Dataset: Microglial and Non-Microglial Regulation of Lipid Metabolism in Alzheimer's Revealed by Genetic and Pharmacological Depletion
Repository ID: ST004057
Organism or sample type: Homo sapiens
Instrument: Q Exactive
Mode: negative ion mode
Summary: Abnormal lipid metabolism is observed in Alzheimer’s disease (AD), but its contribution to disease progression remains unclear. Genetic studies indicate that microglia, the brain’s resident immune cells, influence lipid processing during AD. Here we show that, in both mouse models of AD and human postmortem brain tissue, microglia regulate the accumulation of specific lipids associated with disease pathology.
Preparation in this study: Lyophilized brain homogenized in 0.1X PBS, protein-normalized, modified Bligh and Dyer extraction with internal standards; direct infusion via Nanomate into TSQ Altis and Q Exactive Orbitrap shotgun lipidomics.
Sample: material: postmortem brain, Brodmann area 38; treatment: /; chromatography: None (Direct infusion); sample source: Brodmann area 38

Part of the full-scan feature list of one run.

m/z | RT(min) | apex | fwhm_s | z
640.341 | 2.42 | 6.1e4 | 4 | -
733.479 | 2.42 | 4.8e4 | 5 | -
905.649 | 2.43 | 1.1e5 | 7 | -
725.932 | 2.43 | 9.6e4 | 18 | -
602.514 | 2.43 | 8.9e4 | 11 | -
794.499 | 2.43 | 8.2e4 | 8 | -
844.538 | 2.43 | 6.6e4 | 8 | -
776.501 | 2.43 | 5.8e4 | 4 | -
867.499 | 2.43 | 5.3e4 | 4 | -
792.510 | 2.43 | 4.8e4 | 4 | -
724.444 | 2.43 | 4.8e4 | 3 | -
917.531 | 2.44 | 1.0e5 | 5 | -
827.512 | 2.44 | 8.7e4 | 14 | -
818.498 | 2.44 | 7.4e4 | 8 | -
717.520 | 2.44 | 6.6e4 | 5 | -
885.495 | 2.46 | 1.3e5 | 8 | 1
709.937 | 2.46 | 1.0e5 | 20 | -
838.585 | 2.46 | 8.7e4 | 6 | -
583.452 | 2.46 | 8.6e4 | 6 | -
741.009 | 2.46 | 8.5e4 | 13 | -
875.921 | 2.46 | 7.4e4 | 15 | -
745.551 | 2.46 | 6.2e4 | 4 | -
721.515 | 2.46 | 6.0e4 | 4 | -
736.434 | 2.46 | 6.0e4 | 5 | -
851.554 | 2.48 | 1.2e5 | 14 | -
835.565 | 2.48 | 1.0e5 | 4 | -
796.507 | 2.48 | 9.3e4 | 17 | -
759.530 | 2.48 | 8.2e4 | 25 | -
973.829 | 2.48 | 8.1e4 | 10 | -
772.479 | 2.48 | 7.8e4 | 8 | -
625.938 | 2.48 | 7.4e4 | 7 | -
934.655 | 2.48 | 7.3e4 | 6 | -
615.741 | 2.48 | 6.5e4 | 7 | -
958.913 | 2.49 | 6.5e4 | 4 | -
879.493 | 2.49 | 1.2e5 | 9 | -
778.530 | 2.49 | 9.9e4 | 20 | -
942.918 | 2.49 | 8.4e4 | 26 | -
573.479 | 2.49 | 7.6e4 | 10 | -
872.833 | 2.49 | 6.2e4 | 5 | -
593.565 | 2.49 | 5.5e4 | 4 | -
675.935 | 2.49 | 5.4e4 | 3 | -
674.361 | 2.49 | 4.7e4 | 4 | -
596.351 | 2.51 | 7.8e4 | 13 | -
787.848 | 2.51 | 6.5e4 | 6 | -
762.514 | 2.51 | 4.9e4 | 4 | -
591.350 | 2.52 | 1.2e5 | 6 | -
631.467 | 2.52 | 1.1e5 | 4 | -
825.925 | 2.52 | 9.5e4 | 9 | -
778.534 | 2.52 | 9.1e4 | 3 | -
624.948 | 2.52 | 7.6e4 | 4 | -
905.650 | 2.52 | 7.2e4 | 5 | -
780.578 | 2.52 | 6.1e4 | 14 | -
643.442 | 2.53 | 4.7e4 | 6 | -
781.510 | 2.54 | 5.6e4 | 9 | -
579.852 | 2.55 | 7.3e4 | 12 | -
568.358 | 2.55 | 7.1e4 | 4 | -
567.350 | 2.55 | 7.1e4 | 4 | -
676.943 | 2.55 | 6.8e4 | 17 | -
588.274 | 2.55 | 5.9e4 | 5 | -
793.527 | 2.55 | 4.6e4 | 4 | -
834.468 | 2.56 | 1.3e5 | 5 | -
844.598 | 2.56 | 1.1e5 | 25 | -
773.989 | 2.56 | 1.0e5 | 3 | -
723.490 | 2.56 | 1.0e5 | 3 | -
753.989 | 2.56 | 9.3e4 | 8 | 2
745.551 | 2.56 | 8.7e4 | 4 | -
701.989 | 2.56 | 8.0e4 | 4 | -
608.946 | 2.56 | 7.1e4 | 4 | -
721.958 | 2.56 | 6.5e4 | 3 | -
568.533 | 2.56 | 6.1e4 | 4 | -
930.626 | 2.56 | 5.8e4 | 5 | -
853.838 | 2.56 | 5.3e4 | 2 | -
851.551 | 2.56 | 1.1e5 | 13 | -
771.528 | 2.56 | 6.0e4 | 19 | -
843.509 | 2.57 | 1.2e5 | 11 | -
904.646 | 2.57 | 1.1e5 | 15 | -
871.562 | 2.57 | 1.1e5 | 11 | -
681.467 | 2.57 | 1.1e5 | 7 | -
738.953 | 2.57 | 1.0e5 | 18 | -
748.494 | 2.57 | 9.2e4 | 4 | -
752.842 | 2.57 | 7.7e4 | 14 | -
868.597 | 2.57 | 7.6e4 | 4 | -
876.928 | 2.57 | 7.1e4 | 6 | -
908.916 | 2.57 | 6.7e4 | 4 | -
718.479 | 2.57 | 6.5e4 | 6 | -
980.559 | 2.57 | 6.3e4 | 6 | -
580.958 | 2.57 | 5.7e4 | 6 | -
640.340 | 2.57 | 5.6e4 | 9 | -
893.529 | 2.60 | 7.3e4 | 9 | -
930.491 | 2.60 | 4.7e4 | 6 | -
715.500 | 2.63 | 1.0e5 | 4 | -
582.278 | 2.63 | 9.1e4 | 23 | -
823.561 | 2.63 | 9.1e4 | 7 | -
996.555 | 2.63 | 7.9e4 | 12 | -
718.460 | 2.63 | 7.3e4 | 17 | -
729.009 | 2.63 | 7.0e4 | 8 | -
552.268 | 2.63 | 6.3e4 | 7 | -
616.860 | 2.64 | 1.2e5 | 3 | -
908.529 | 2.64 | 1.2e5 | 16 | -
565.433 | 2.64 | 1.1e5 | 2 | -
831.530 | 2.64 | 1.1e5 | 12 | -
596.351 | 2.64 | 1.0e5 | 4 | -
783.494 | 2.64 | 9.0e4 | 17 | -
570.335 | 2.64 | 8.8e4 | 14 | -
751.521 | 2.64 | 8.7e4 | 23 | -
778.534 | 2.64 | 8.0e4 | 7 | -
968.935 | 2.64 | 7.5e4 | 22 | -
717.520 | 2.64 | 7.2e4 | 4 | -
579.852 | 2.64 | 6.8e4 | 4 | -
856.562 | 2.64 | 6.3e4 | 9 | -
631.538 | 2.64 | 6.3e4 | 3 | -
586.346 | 2.65 | 1.3e5 | 2 | -
942.800 | 2.65 | 1.2e5 | 8 | 1
806.563 | 2.65 | 1.1e5 | 3 | -
583.467 | 2.65 | 1.0e5 | 7 | -
847.523 | 2.65 | 1.0e5 | 5 | -
611.498 | 2.65 | 9.9e4 | 6 | -
934.656 | 2.65 | 9.8e4 | 7 | -
802.509 | 2.65 | 9.7e4 | 7 | -
566.518 | 2.65 | 9.4e4 | 8 | -
764.003 | 2.65 | 9.3e4 | 7 | -
785.546 | 2.65 | 9.1e4 | 38 | -
915.579 | 2.65 | 9.0e4 | 8 | -
730.981 | 2.65 | 8.1e4 | 5 | -
868.943 | 2.65 | 6.4e4 | 12 | -
876.615 | 2.65 | 6.2e4 | 9 | -
674.478 | 2.65 | 5.7e4 | 14 | -
723.450 | 2.65 | 5.6e4 | 4 | -
865.570 | 2.66 | 1.3e5 | 8 | -
607.467 | 2.66 | 1.3e5 | 12 | -
898.500 | 2.66 | 1.3e5 | 4 | -
979.556 | 2.66 | 1.3e5 | 4 | 1
700.981 | 2.66 | 1.2e5 | 7 | 2
631.467 | 2.66 | 1.2e5 | 5 | -
588.501 | 2.66 | 1.2e5 | 7 | -
786.558 | 2.66 | 1.1e5 | 12 | -
759.530 | 2.66 | 1.1e5 | 31 | -
851.555 | 2.66 | 1.0e5 | 8 | -
759.472 | 2.66 | 9.3e4 | 9 | 2
697.456 | 2.66 | 9.2e4 | 18 | -
651.401 | 2.66 | 8.9e4 | 9 | -
772.981 | 2.66 | 8.7e4 | 5 | 2
721.515 | 2.66 | 8.4e4 | 7 | -
678.390 | 2.66 | 8.1e4 | 11 | -
844.537 | 2.66 | 8.0e4 | 5 | -
817.528 | 2.66 | 7.9e4 | 5 | -
902.594 | 2.66 | 7.0e4 | 3 | -
759.933 | 2.67 | 9.7e4 | 7 | -
719.989 | 2.67 | 6.9e4 | 4 | -
902.539 | 2.67 | 6.1e4 | 6 | -
892.525 | 2.70 | 1.3e5 | 8 | -
715.501 | 2.70 | 1.0e5 | 18 | -
558.950 | 2.70 | 8.0e4 | 5 | -
721.958 | 2.70 | 7.4e4 | 4 | -
857.461 | 2.70 | 6.7e4 | 4 | -
719.483 | 2.70 | 6.5e4 | 2 | -
807.566 | 2.70 | 6.1e4 | 6 | -
794.499 | 2.70 | 5.2e4 | 3 | -
557.315 | 2.70 | 4.6e4 | 5 | -
904.645 | 2.70 | 1.2e5 | 5 | -
619.379 | 2.70 | 1.1e5 | 13 | -
579.852 | 2.70 | 5.6e4 | 5 | -
752.543 | 2.71 | 1.2e5 | 5 | -
748.494 | 2.71 | 1.2e5 | 13 | -
723.490 | 2.71 | 9.8e4 | 18 | -
728.553 | 2.71 | 9.7e4 | 19 | -
777.520 | 2.72 | 7.2e4 | 4 | -
752.553 | 2.75 | 8.8e4 | 6 | -
783.533 | 2.75 | 5.7e4 | 6 | -
811.562 | 2.76 | 9.9e4 | 16 | -
723.510 | 2.76 | 7.5e4 | 12 | -
701.989 | 2.77 | 8.9e4 | 8 | -
843.530 | 2.77 | 7.9e4 | 10 | -
646.608 | 2.77 | 7.2e4 | 7 | -
766.564 | 2.77 | 7.0e4 | 7 | -
690.938 | 2.77 | 6.1e4 | 5 | -
988.835 | 2.77 | 5.0e4 | 5 | -
960.927 | 2.79 | 6.6e4 | 7 | -
778.534 | 2.80 | 9.6e4 | 14 | -
721.456 | 2.80 | 9.3e4 | 10 | -
729.009 | 2.80 | 8.9e4 | 3 | -
732.476 | 2.81 | 1.2e5 | 7 | -
821.546 | 2.81 | 1.2e5 | 5 | -
822.572 | 2.81 | 1.1e5 | 8 | -
817.529 | 2.81 | 1.0e5 | 7 | -
764.003 | 2.81 | 9.8e4 | 8 | -
776.935 | 2.81 | 9.0e4 | 16 | -
835.566 | 2.81 | 8.9e4 | 9 | -
771.528 | 2.81 | 8.8e4 | 9 | -
678.468 | 2.81 | 8.7e4 | 7 | -
818.499 | 2.81 | 8.6e4 | 4 | -
738.954 | 2.81 | 8.0e4 | 40 | -
856.562 | 2.81 | 7.4e4 | 5 | -
593.565 | 2.81 | 7.3e4 | 16 | -
773.988 | 2.81 | 7.3e4 | 8 | -
721.515 | 2.81 | 6.8e4 | 4 | -
868.597 | 2.81 | 6.5e4 | 4 | -
787.848 | 2.81 | 5.5e4 | 5 | -
610.535 | 2.81 | 5.3e4 | 4 | -
563.499 | 2.82 | 1.1e5 | 13 | -
